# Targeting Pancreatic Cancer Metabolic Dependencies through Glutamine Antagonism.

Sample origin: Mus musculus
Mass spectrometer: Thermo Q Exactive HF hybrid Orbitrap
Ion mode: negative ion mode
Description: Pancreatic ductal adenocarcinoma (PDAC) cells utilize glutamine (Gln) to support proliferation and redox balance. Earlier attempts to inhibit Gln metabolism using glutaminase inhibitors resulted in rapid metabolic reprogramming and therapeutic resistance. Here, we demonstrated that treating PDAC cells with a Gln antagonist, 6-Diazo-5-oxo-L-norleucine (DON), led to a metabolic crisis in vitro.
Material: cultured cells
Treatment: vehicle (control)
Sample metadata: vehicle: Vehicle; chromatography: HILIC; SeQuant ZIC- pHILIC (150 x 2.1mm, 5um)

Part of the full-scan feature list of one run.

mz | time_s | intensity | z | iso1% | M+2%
78.0464 | 920 | 3.9e4 | - | - | -
78.0930 | 920 | 3.6e4 | - | - | -
472.7803 | 920 | 3.4e4 | - | - | -
374.8517 | 920 | 2.9e4 | - | - | -
98.9365 | 922 | 1.3e5 | - | - | -
121.9622 | 922 | 8.9e4 | - | - | -
487.9339 | 922 | 8.3e4 | - | - | -
207.8291 | 922 | 5.8e4 | - | - | -
157.1225 | 922 | 4.5e4 | - | - | -
406.0137 | 922 | 4.0e4 | - | - | -
127.8964 | 922 | 3.8e4 | - | - | -
78.0478 | 922 | 3.6e4 | - | - | -
198.9264 | 922 | 3.1e4 | - | - | -
78.0751 | 922 | 3.0e4 | - | - | -
168.0491 | 922 | 2.7e4 | - | - | -
217.9078 | 922 | 2.7e4 | - | - | -
130.0860 | 922 | 2.6e4 | - | - | -
238.8787 | 922 | 2.6e4 | - | - | -
535.5834 | 922 | 2.5e4 | - | - | -
98.9721 | 923 | 1.5e5 | - | - | -
254.8932 | 923 | 1.4e5 | - | - | -
78.0599 | 923 | 1.1e5 | - | - | -
78.0833 | 923 | 9.7e4 | - | - | -
78.0718 | 923 | 8.7e4 | - | - | -
94.9960 | 923 | 7.1e4 | - | - | -
121.9882 | 923 | 7.0e4 | - | - | -
97.9626 | 923 | 6.6e4 | - | - | -
196.9717 | 923 | 5.8e4 | - | - | -
122.0095 | 923 | 5.2e4 | - | - | -
91.0365 | 923 | 4.7e4 | - | - | -
216.9656 | 923 | 4.2e4 | - | - | -
352.8315 | 923 | 3.8e4 | - | - | -
78.0843 | 923 | 3.7e4 | - | - | -
292.8937 | 923 | 3.7e4 | - | - | -
396.8240 | 923 | 3.3e4 | - | - | -
488.1190 | 923 | 3.0e4 | - | - | -
78.0766 | 923 | 2.8e4 | - | - | -
112.9842 | 923 | 2.6e4 | - | - | -
121.9867 | 924 | 1.4e5 | - | - | -
96.7336 | 924 | 1.3e5 | - | - | -
98.9727 | 924 | 1.3e5 | - | - | -
97.1848 | 924 | 1.2e5 | - | - | -
98.9370 | 924 | 1.2e5 | - | - | -
78.0824 | 924 | 1.0e5 | - | - | -
78.0708 | 924 | 1.0e5 | - | - | -
122.0086 | 924 | 9.9e4 | - | - | -
487.9437 | 924 | 8.5e4 | - | - | -
121.9920 | 924 | 5.8e4 | - | - | -
96.7526 | 924 | 5.8e4 | - | - | -
94.9917 | 924 | 5.0e4 | - | - | -
93.0176 | 924 | 4.8e4 | - | - | -
196.9732 | 924 | 4.8e4 | - | - | -
194.2850 | 924 | 4.3e4 | - | - | -
78.0932 | 924 | 4.2e4 | - | - | -
78.0791 | 924 | 4.1e4 | - | - | -
122.0017 | 924 | 4.0e4 | - | - | -
78.0738 | 924 | 3.9e4 | - | - | -
195.5713 | 924 | 3.8e4 | - | - | -
121.9808 | 924 | 3.6e4 | - | - | -
78.0607 | 924 | 3.4e4 | - | - | -
78.0497 | 924 | 3.4e4 | - | - | -
121.9568 | 924 | 2.9e4 | - | - | -
122.0125 | 924 | 2.8e4 | - | - | -
121.9691 | 924 | 2.6e4 | - | - | -
78.0627 | 924 | 2.6e4 | - | - | -
178.9115 | 924 | 2.6e4 | - | - | -
356.8413 | 924 | 2.4e4 | - | - | -
218.9042 | 926 | 1.5e5 | - | - | -
125.8987 | 926 | 1.2e5 | - | - | -
121.9629 | 926 | 1.2e5 | - | - | -
232.8822 | 926 | 7.2e4 | - | - | -
308.0469 | 926 | 6.2e4 | - | - | -
91.0048 | 926 | 4.6e4 | - | - | -
121.9896 | 926 | 4.3e4 | - | - | -
78.0743 | 926 | 4.3e4 | - | - | -
276.8752 | 926 | 3.6e4 | - | - | -
169.0969 | 926 | 3.1e4 | - | - | -
78.0757 | 926 | 3.1e4 | - | - | -
121.9408 | 926 | 3.0e4 | - | - | -
78.0869 | 926 | 2.6e4 | - | - | -
218.9129 | 926 | 2.6e4 | - | - | -
78.0629 | 926 | 2.5e4 | - | - | -
488.1105 | 926 | 2.5e4 | - | - | -
78.0619 | 926 | 2.5e4 | - | - | -
121.9844 | 927 | 1.4e5 | - | - | -
78.0814 | 927 | 9.1e4 | - | - | -
78.0587 | 927 | 9.0e4 | - | - | -
78.0702 | 927 | 9.0e4 | - | - | -
196.8721 | 927 | 5.3e4 | - | - | -
78.0689 | 927 | 5.1e4 | - | - | -
78.0801 | 927 | 3.8e4 | - | - | -
427.9957 | 927 | 3.2e4 | - | - | -
122.0288 | 927 | 3.0e4 | - | - | -
121.9956 | 927 | 2.8e4 | - | - | -
78.0565 | 927 | 2.6e4 | - | - | -
121.9633 | 928 | 1.3e5 | - | - | -
122.0068 | 928 | 9.9e4 | - | - | -
314.8759 | 928 | 7.3e4 | - | - | -
157.1222 | 928 | 3.5e4 | - | - | -
78.0470 | 928 | 3.4e4 | - | - | -
